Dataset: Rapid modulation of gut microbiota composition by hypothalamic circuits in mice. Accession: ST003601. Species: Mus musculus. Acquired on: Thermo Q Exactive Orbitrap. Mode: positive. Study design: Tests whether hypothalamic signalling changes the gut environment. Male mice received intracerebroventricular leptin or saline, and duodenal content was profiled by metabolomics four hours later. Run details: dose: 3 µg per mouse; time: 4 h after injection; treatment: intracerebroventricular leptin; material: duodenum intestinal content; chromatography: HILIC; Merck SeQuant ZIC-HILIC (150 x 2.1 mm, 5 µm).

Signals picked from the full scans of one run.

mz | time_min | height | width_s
62.0603 | 0.21 | 1.4e5 | 17
83.0397 | 0.21 | 1.4e5 | 20
95.0635 | 0.32 | 4.9e4 | 33
83.0735 | 0.32 | 2.6e4 | 33
60.0447 | 0.38 | 3.2e5 | 13
83.0802 | 0.38 | 1.7e5 | 23
96.0573 | 0.38 | 5.6e4 | 26
140.0703 | 0.38 | 2.4e4 | 16
172.0967 | 0.38 | 2.4e4 | 33
105.0423 | 0.54 | 9.7e5 | 39
64.0160 | 0.54 | 8.4e5 | 43
137.0457 | 0.54 | 5.5e5 | 19
60.0447 | 0.54 | 3.5e5 | 16
74.0601 | 0.54 | 2.4e5 | 42
82.0526 | 0.54 | 7.2e4 | 36
132.0967 | 0.54 | 2.4e4 | 23
88.0393 | 0.60 | 9.1e5 | 39
122.0964 | 0.60 | 5.0e5 | 39
88.0757 | 0.60 | 4.8e5 | 23
76.0393 | 0.60 | 3.1e5 | 19
83.0521 | 0.60 | 4.8e4 | 23
139.1230 | 0.60 | 2.5e4 | 29
84.0807 | 0.65 | 1.5e6 | 13
60.0810 | 0.65 | 2.9e5 | 33
116.0706 | 0.70 | 1.4e6 | 23
154.0611 | 0.70 | 2.9e4 | 20
240.1440 | 0.70 | 2.7e4 | 26
634.5398 | 0.87 | 8.1e5 | 17
182.0091 | 0.87 | 2.6e4 | 53
369.3512 | 0.92 | 1.4e6 | 13
337.2733 | 0.92 | 6.4e5 | 17
372.3105 | 0.92 | 4.7e5 | 13
228.1957 | 0.92 | 4.2e5 | 17
355.2837 | 0.92 | 3.4e5 | 13
896.7682 | 0.92 | 1.8e5 | 17
898.7825 | 0.92 | 1.1e5 | 20
295.2265 | 0.92 | 1.1e5 | 17
377.3233 | 0.92 | 6.8e4 | 40
171.1492 | 0.98 | 1.2e6 | 17
207.1591 | 0.98 | 1.1e6 | 27
224.1856 | 0.98 | 1.0e6 | 23
324.2894 | 0.98 | 5.9e5 | 14
139.1118 | 0.98 | 5.0e5 | 10
210.1125 | 0.98 | 4.9e5 | 20
179.0637 | 0.98 | 4.1e5 | 17
309.2420 | 0.98 | 3.7e5 | 20
251.1851 | 0.98 | 3.6e5 | 20
212.1281 | 0.98 | 3.4e5 | 10
337.2367 | 0.98 | 3.3e5 | 14
300.2893 | 0.98 | 2.7e5 | 20
339.2526 | 0.98 | 2.4e5 | 17
326.3050 | 0.98 | 1.4e5 | 17
238.1436 | 0.98 | 1.2e5 | 20
186.1489 | 0.98 | 1.0e5 | 30
200.1645 | 0.98 | 1.0e5 | 20
322.2735 | 0.98 | 7.7e4 | 20
223.1691 | 0.98 | 7.7e4 | 24
226.1647 | 0.98 | 7.0e4 | 96
175.1319 | 0.98 | 5.5e4 | 30
280.2632 | 0.98 | 4.4e4 | 30
84.0574 | 1.04 | 9.3e5 | 53
501.3074 | 1.04 | 8.4e5 | 10
261.1265 | 1.04 | 6.9e5 | 10
102.0913 | 1.04 | 6.7e5 | 66
130.0499 | 1.04 | 3.5e5 | 14
115.0866 | 1.04 | 2.3e5 | 14
321.1472 | 1.04 | 2.3e5 | 10
520.3308 | 1.04 | 2.0e5 | 20
358.2331 | 1.04 | 1.8e5 | 10
872.7686 | 1.04 | 1.7e5 | 20
110.0200 | 1.04 | 1.6e5 | 14
191.0849 | 1.04 | 1.3e5 | 10
229.1544 | 1.04 | 1.1e5 | 20
874.7818 | 1.04 | 9.0e4 | 17
172.1330 | 1.04 | 7.9e4 | 30
283.1745 | 1.04 | 6.4e4 | 24
182.1388 | 1.04 | 4.3e4 | 24
355.3397 | 1.04 | 3.6e4 | 24
131.0814 | 1.04 | 3.2e4 | 66
210.1487 | 1.09 | 1.1e6 | 17
219.0796 | 1.09 | 8.7e5 | 17
314.2070 | 1.09 | 2.2e5 | 10
385.2441 | 1.09 | 2.1e5 | 10
208.1332 | 1.09 | 1.9e5 | 24
413.2753 | 1.09 | 1.7e5 | 10
181.1334 | 1.09 | 1.7e5 | 17
344.2175 | 1.09 | 1.0e5 | 10
161.0742 | 1.09 | 9.8e4 | 13
81.0478 | 1.09 | 7.5e4 | 30
182.1176 | 1.09 | 5.7e4 | 33
201.1233 | 1.15 | 6.7e5 | 17
215.1389 | 1.15 | 5.2e5 | 13
136.1120 | 1.15 | 1.8e5 | 20
112.0757 | 1.20 | 3.0e5 | 37
217.1181 | 1.20 | 2.1e5 | 14
114.0913 | 1.20 | 2.1e5 | 30
393.1512 | 1.20 | 1.9e5 | 14
128.0705 | 1.20 | 1.3e5 | 47
150.0913 | 1.20 | 1.1e5 | 23
166.1225 | 1.20 | 5.9e4 | 17
181.0970 | 1.20 | 4.0e4 | 33
75.0998 | 1.20 | 3.7e4 | 20
88.0393 | 1.26 | 9.4e5 | 23
516.2987 | 1.26 | 3.8e5 | 17
71.0604 | 1.26 | 3.1e5 | 10
174.1276 | 1.26 | 2.4e5 | 27
123.0852 | 1.26 | 2.3e5 | 20
480.2773 | 1.26 | 1.4e5 | 27
146.0964 | 1.26 | 1.0e5 | 17
108.0808 | 1.26 | 8.7e4 | 20
111.0917 | 1.26 | 6.6e4 | 30
206.1022 | 1.26 | 6.5e4 | 14
137.0710 | 1.26 | 4.6e4 | 40
117.1022 | 1.26 | 3.6e4 | 33
60.0810 | 1.32 | 3.9e5 | 135
158.0963 | 1.32 | 3.8e5 | 13
228.1592 | 1.32 | 2.8e5 | 13
638.3458 | 1.32 | 1.9e5 | 13
79.0413 | 1.32 | 1.8e5 | 30
196.0968 | 1.32 | 1.4e5 | 23
170.1175 | 1.32 | 1.3e5 | 53
371.2421 | 1.32 | 1.2e5 | 13
214.1436 | 1.32 | 1.1e5 | 30
389.2537 | 1.32 | 1.0e5 | 30
170.0633 | 1.32 | 1.0e5 | 10
100.1120 | 1.32 | 9.6e4 | 122
209.1382 | 1.32 | 7.1e4 | 37
153.1024 | 1.32 | 5.4e4 | 17
199.1805 | 1.32 | 5.2e4 | 43
242.1383 | 1.37 | 1.6e6 | 13
116.0706 | 1.37 | 1.5e6 | 128
245.0951 | 1.37 | 1.2e6 | 16
205.1070 | 1.37 | 5.9e5 | 40
256.1540 | 1.37 | 4.8e5 | 17
174.1124 | 1.37 | 3.4e5 | 20
268.1540 | 1.37 | 3.2e5 | 17
79.9897 | 1.37 | 2.9e5 | 17
129.1019 | 1.37 | 1.9e5 | 20
339.2524 | 1.37 | 1.8e5 | 10
375.2735 | 1.37 | 9.7e4 | 13
172.0967 | 1.37 | 7.8e4 | 10
95.0566 | 1.37 | 5.0e4 | 43
131.1178 | 1.37 | 4.1e4 | 40
72.0808 | 1.43 | 7.6e5 | 33
563.2647 | 1.43 | 7.3e5 | 23
151.0964 | 1.43 | 6.7e5 | 33
346.1788 | 1.43 | 6.3e5 | 13
108.0682 | 1.43 | 6.0e5 | 275
168.1229 | 1.43 | 5.5e5 | 33
139.1189 | 1.43 | 5.4e5 | 13
105.0423 | 1.43 | 4.9e5 | 17
64.0160 | 1.43 | 4.7e5 | 20
61.0399 | 1.43 | 4.4e5 | 114
98.0600 | 1.43 | 4.1e5 | 291
258.1696 | 1.43 | 4.0e5 | 20
76.0393 | 1.43 | 3.3e5 | 115
186.1123 | 1.43 | 2.6e5 | 10
62.0603 | 1.43 | 2.6e5 | 27
84.0443 | 1.43 | 1.4e5 | 108
164.0375 | 1.43 | 8.2e4 | 16
89.0596 | 1.43 | 7.7e4 | 23
502.4977 | 1.43 | 6.7e4 | 79
173.0921 | 1.43 | 6.5e4 | 62
152.0818 | 1.43 | 6.4e4 | 122
236.1643 | 1.43 | 5.8e4 | 20
237.1481 | 1.43 | 5.4e4 | 26
149.0742 | 1.48 | 1.6e6 | 10
245.1492 | 1.48 | 1.3e6 | 13
256.1751 | 1.48 | 1.3e6 | 13
360.1943 | 1.48 | 1.2e6 | 10
239.1485 | 1.48 | 9.4e5 | 13
60.0447 | 1.48 | 8.2e5 | 46
300.2011 | 1.48 | 5.1e5 | 10
231.1337 | 1.48 | 3.7e5 | 13
392.2175 | 1.48 | 2.3e5 | 20
146.0812 | 1.48 | 2.1e5 | 13
83.0802 | 1.48 | 2.1e5 | 63
224.1277 | 1.48 | 1.7e5 | 10
282.1334 | 1.48 | 1.7e5 | 13
144.0655 | 1.48 | 1.5e5 | 20
424.3052 | 1.48 | 1.2e5 | 23
101.0709 | 1.48 | 1.2e5 | 26
167.0814 | 1.48 | 7.2e4 | 53
140.0705 | 1.48 | 6.4e4 | 53
372.2922 | 1.54 | 1.5e6 | 16
372.2486 | 1.54 | 1.2e6 | 16
328.2224 | 1.54 | 1.1e6 | 13
356.2534 | 1.54 | 1.1e6 | 10
376.1891 | 1.54 | 8.8e5 | 10
132.0655 | 1.54 | 7.6e5 | 13
358.2328 | 1.54 | 7.4e5 | 23
344.2273 | 1.54 | 6.9e5 | 13
330.2454 | 1.54 | 6.1e5 | 10
344.2173 | 1.54 | 5.7e5 | 23
439.2909 | 1.54 | 4.5e5 | 10
390.2049 | 1.54 | 4.4e5 | 16
443.2858 | 1.54 | 4.1e5 | 23
243.1700 | 1.54 | 4.1e5 | 20
401.2376 | 1.54 | 3.9e5 | 16
215.1387 | 1.54 | 3.6e5 | 13
115.0500 | 1.54 | 3.5e5 | 13
342.2016 | 1.54 | 3.3e5 | 13
441.3067 | 1.54 | 3.0e5 | 13
358.2770 | 1.54 | 2.8e5 | 13
144.1019 | 1.54 | 2.5e5 | 43
229.1544 | 1.54 | 1.7e5 | 23
96.0442 | 1.54 | 1.6e5 | 20
274.1830 | 1.54 | 1.2e5 | 13
301.1753 | 1.54 | 9.4e4 | 29
89.0709 | 1.54 | 8.2e4 | 29
206.0673 | 1.59 | 4.5e5 | 20
240.1439 | 1.59 | 4.5e5 | 20
325.2117 | 1.59 | 2.6e5 | 13
207.0598 | 1.59 | 1.7e5 | 13
169.0971 | 1.59 | 8.9e4 | 69
246.1520 | 1.64 | 9.9e5 | 13
302.1706 | 1.64 | 7.4e5 | 13
401.1846 | 1.64 | 7.0e5 | 13
388.2535 | 1.64 | 4.9e5 | 13
152.1069 | 1.64 | 4.6e5 | 16
406.2329 | 1.64 | 4.1e5 | 10
208.0636 | 1.64 | 3.9e5 | 10
377.2272 | 1.64 | 3.6e5 | 20
126.0913 | 1.64 | 3.6e5 | 16
802.6758 | 1.64 | 2.5e5 | 10
459.2267 | 1.64 | 2.0e5 | 13
189.1233 | 1.64 | 8.8e4 | 33
106.0525 | 1.64 | 7.4e4 | 118
96.0574 | 1.64 | 6.0e4 | 164
139.0502 | 1.70 | 1.4e6 | 10
357.1110 | 1.70 | 1.3e6 | 13
256.1024 | 1.70 | 9.5e5 | 16
718.5805 | 1.70 | 9.1e5 | 10
427.2911 | 1.70 | 8.2e5 | 13
187.1077 | 1.70 | 6.2e5 | 13
198.1125 | 1.70 | 3.1e5 | 13
373.2217 | 1.70 | 2.3e5 | 13
299.1386 | 1.70 | 2.1e5 | 23
230.1649 | 1.70 | 1.5e5 | 13
404.2274 | 1.70 | 1.5e5 | 10
318.1730 | 1.70 | 5.4e4 | 16
93.0448 | 1.70 | 4.8e4 | 95
542.3545 | 1.75 | 7.5e5 | 10
417.2161 | 1.75 | 7.1e5 | 13
393.1513 | 1.75 | 3.3e5 | 10
479.2495 | 1.75 | 1.9e5 | 16
320.1603 | 1.75 | 8.9e4 | 26
261.1442 | 1.81 | 1.3e6 | 13
346.1969 | 1.81 | 1.1e6 | 13
154.0498 | 1.81 | 9.0e5 | 10
290.1166 | 1.81 | 4.7e5 | 13
348.1583 | 1.81 | 3.4e5 | 13
178.0896 | 1.81 | 3.4e5 | 13
432.2800 | 1.81 | 3.2e5 | 23
332.1271 | 1.81 | 2.6e5 | 13
484.3628 | 1.81 | 2.2e5 | 20
546.3096 | 1.81 | 1.4e5 | 13
484.3123 | 1.81 | 1.1e5 | 23
160.0968 | 1.81 | 6.1e4 | 16
103.9552 | 1.81 | 5.2e4 | 85
184.0968 | 1.86 | 8.3e5 | 13
245.1493 | 1.86 | 4.8e5 | 13
316.1321 | 1.86 | 3.9e5 | 13
326.2071 | 1.86 | 3.6e5 | 13
127.0866 | 1.86 | 3.4e5 | 16
227.1389 | 1.86 | 3.0e5 | 13
390.2354 | 1.86 | 2.6e5 | 13
272.1312 | 1.86 | 2.5e5 | 16
416.2102 | 1.86 | 1.6e5 | 13
247.1286 | 1.86 | 1.5e5 | 26
356.2174 | 1.86 | 1.3e5 | 16
214.1073 | 1.86 | 9.6e4 | 13
127.0502 | 1.86 | 8.6e4 | 26
314.1707 | 1.86 | 8.1e4 | 23
440.3368 | 1.86 | 7.2e4 | 29
125.1073 | 1.86 | 3.5e4 | 30
208.0638 | 1.92 | 1.6e6 | 10
291.1547 | 1.92 | 1.2e6 | 10
385.2441 | 1.92 | 9.7e5 | 13
176.0376 | 1.92 | 8.9e5 | 13
316.1864 | 1.92 | 7.7e5 | 13
234.1850 | 1.92 | 7.0e5 | 13
72.0808 | 1.92 | 6.0e5 | 33
224.0764 | 1.92 | 5.2e5 | 13
114.0551 | 1.92 | 5.1e5 | 10
88.0757 | 1.92 | 4.4e5 | 95
358.1967 | 1.92 | 4.4e5 | 13
277.1217 | 1.92 | 4.3e5 | 16
130.0611 | 1.92 | 4.0e5 | 13
154.0619 | 1.92 | 3.6e5 | 13
290.1418 | 1.92 | 2.9e5 | 20
387.1690 | 1.92 | 2.5e5 | 20
436.2540 | 1.92 | 2.4e5 | 16
501.2917 | 1.92 | 2.3e5 | 16
415.2546 | 1.92 | 2.2e5 | 26
390.1687 | 1.92 | 2.2e5 | 16
124.1001 | 1.92 | 2.2e5 | 20
469.3019 | 1.92 | 2.1e5 | 16
404.2039 | 1.92 | 2.1e5 | 16
401.2391 | 1.92 | 2.1e5 | 13
371.2285 | 1.92 | 2.0e5 | 26
86.0963 | 1.92 | 1.9e5 | 69
431.2317 | 1.92 | 1.7e5 | 16
185.0921 | 1.92 | 1.7e5 | 23
453.3067 | 1.92 | 1.7e5 | 13
389.1847 | 1.92 | 1.7e5 | 20
362.1375 | 1.92 | 1.6e5 | 10
473.2966 | 1.92 | 1.5e5 | 13
470.2963 | 1.92 | 1.5e5 | 16
433.2110 | 1.92 | 1.4e5 | 23
161.0920 | 1.92 | 1.4e5 | 13
532.3127 | 1.92 | 1.4e5 | 29
364.1863 | 1.92 | 1.2e5 | 33
457.2653 | 1.92 | 1.2e5 | 23
204.0688 | 1.92 | 1.1e5 | 26
459.2809 | 1.92 | 1.0e5 | 23
148.0426 | 1.92 | 9.9e4 | 20
372.2127 | 1.92 | 8.3e4 | 26
81.0420 | 1.92 | 8.1e4 | 26
514.2831 | 1.92 | 7.3e4 | 16
148.0967 | 1.92 | 5.2e4 | 150
485.2968 | 1.92 | 5.0e4 | 13
162.1124 | 1.92 | 4.4e4 | 23
314.2071 | 1.97 | 1.4e6 | 13
286.1758 | 1.97 | 8.0e5 | 10
399.2598 | 1.97 | 7.7e5 | 16
176.0739 | 1.97 | 5.7e5 | 10
83.0578 | 1.97 | 4.1e5 | 56
650.3891 | 1.97 | 3.1e5 | 10
259.1649 | 1.97 | 2.7e5 | 16
340.2226 | 1.97 | 2.7e5 | 13
413.2390 | 1.97 | 2.2e5 | 13
476.3063 | 1.97 | 2.2e5 | 16
328.1863 | 1.97 | 2.0e5 | 13
360.2120 | 1.97 | 1.9e5 | 23
141.1134 | 1.97 | 1.8e5 | 88
498.3281 | 1.97 | 1.6e5 | 16
486.2886 | 1.97 | 1.4e5 | 20
166.1226 | 1.97 | 1.1e5 | 16
480.2777 | 1.97 | 8.3e4 | 26
142.1227 | 1.97 | 7.3e4 | 33
876.5582 | 1.97 | 5.1e4 | 46
154.0862 | 1.97 | 5.0e4 | 26
110.0545 | 1.97 | 3.9e4 | 30
425.2392 | 2.03 | 1.2e6 | 16
844.6866 | 2.03 | 1.2e6 | 16
417.2339 | 2.03 | 5.5e5 | 13
123.0854 | 2.03 | 4.4e5 | 16
344.2177 | 2.03 | 4.1e5 | 16
155.1178 | 2.03 | 2.8e5 | 43
213.1232 | 2.03 | 2.3e5 | 20
188.0739 | 2.03 | 2.2e5 | 13
399.2236 | 2.03 | 2.0e5 | 13
172.0967 | 2.03 | 1.6e5 | 20
229.1181 | 2.03 | 1.6e5 | 13
168.1018 | 2.03 | 1.1e5 | 16
340.1862 | 2.03 | 1.0e5 | 13
526.2689 | 2.03 | 9.5e4 | 13
157.0971 | 2.03 | 8.1e4 | 39
555.3493 | 2.03 | 7.9e4 | 10
298.0965 | 2.08 | 1.4e6 | 10
334.1427 | 2.08 | 5.3e5 | 13
472.2223 | 2.08 | 5.1e5 | 23
190.1073 | 2.08 | 4.8e5 | 13
332.1633 | 2.08 | 3.2e5 | 13
185.1285 | 2.08 | 2.8e5 | 16
342.2019 | 2.08 | 1.9e5 | 20
118.0499 | 2.08 | 1.7e5 | 10
669.4156 | 2.08 | 1.4e5 | 13
816.6552 | 2.08 | 1.4e5 | 13
455.2862 | 2.08 | 9.2e4 | 16
832.6867 | 2.08 | 7.3e4 | 20
444.2450 | 2.13 | 9.4e5 | 10
183.1128 | 2.13 | 7.9e5 | 13
164.0739 | 2.13 | 5.3e5 | 13
551.2855 | 2.13 | 5.0e5 | 13
461.2717 | 2.13 | 3.9e5 | 13
790.6401 | 2.13 | 2.2e5 | 16
818.6706 | 2.13 | 2.1e5 | 20
441.2704 | 2.13 | 1.9e5 | 13
300.1551 | 2.13 | 1.0e5 | 13
291.1006 | 2.19 | 9.0e5 | 13
278.2112 | 2.19 | 6.3e5 | 17
884.5431 | 2.19 | 4.9e5 | 20
408.2928 | 2.19 | 4.2e5 | 13
139.1117 | 2.19 | 2.4e5 | 16
762.6086 | 2.19 | 2.0e5 | 17
402.1689 | 2.19 | 1.2e5 | 13
158.0812 | 2.19 | 4.2e4 | 23
274.1394 | 2.24 | 1.1e6 | 13
526.3235 | 2.24 | 3.5e5 | 13
860.5426 | 2.24 | 1.1e5 | 13
447.2597 | 2.24 | 1.0e5 | 13
276.1439 | 2.24 | 1.0e5 | 17
862.5572 | 2.24 | 4.5e4 | 13
177.0772 | 2.24 | 4.3e4 | 20
147.9837 | 2.24 | 2.8e4 | 20
73.0842 | 2.24 | 2.7e4 | 33
151.0614 | 2.30 | 1.6e6 | 30
597.3062 | 2.30 | 8.1e5 | 17
